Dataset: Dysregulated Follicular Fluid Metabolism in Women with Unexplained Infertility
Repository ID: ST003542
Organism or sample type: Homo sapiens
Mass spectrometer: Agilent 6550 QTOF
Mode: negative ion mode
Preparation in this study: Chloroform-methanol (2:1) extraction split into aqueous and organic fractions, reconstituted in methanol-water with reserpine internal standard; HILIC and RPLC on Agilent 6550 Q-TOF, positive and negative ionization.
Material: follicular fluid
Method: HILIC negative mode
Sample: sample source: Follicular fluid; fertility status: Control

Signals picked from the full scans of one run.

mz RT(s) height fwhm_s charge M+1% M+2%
765.551 96 2.5e4 47 - - -
767.538 96 1.2e4 57 - - -
397.266 96 9.6e3 18 - - -
764.531 96 8.6e3 47 - - -
741.527 96 6.9e3 50 - - -
439.240 96 6.2e3 30 1 31 -
685.516 96 5.2e3 50 - - -
137.030 96 3.2e3 42 - - -
713.544 96 3.1e3 42 1 39 -
339.192 99 2.2e4 50 - - -
349.103 99 4.6e3 40 - - -
439.313 99 3.0e3 18 - - -
735.509 106 2.5e4 50 1 45 -
747.549 106 1.9e4 49 - - -
715.560 106 3.7e3 47 - - -
907.581 106 2.2e3 42 1 59 -
737.525 109 1.8e5 50 1 39 36
687.532 109 3.0e4 50 1 38 -
850.633 109 1.1e4 53 1 42 17
823.613 109 8.3e3 37 1 36 -
243.027 109 7.7e3 37 - - -
724.512 109 7.4e3 50 1 53 -
236.099 109 2.5e3 36 - - -
220.141 109 2.4e3 24 - - -
686.519 109 2.4e3 45 - - -
727.532 109 2.2e3 70 - - -
187.002 114 1.6e5 19 1 8 -
325.177 114 3.7e4 39 1 20 6
247.035 114 3.0e4 58 - - -
395.181 114 1.9e4 19 1 24 -
347.251 114 1.8e4 19 1 28 -
107.047 114 1.6e4 19 - - -
709.492 114 8.3e3 49 1 40 44
218.991 114 6.3e3 16 - - -
698.499 114 3.5e3 53 1 55 -
525.441 114 2.9e3 20 - - -
311.161 117 3.3e4 30 - - -
172.987 117 2.8e4 20 - - -
323.252 117 2.2e4 20 1 19 -
393.269 117 2.1e4 33 1 23 41
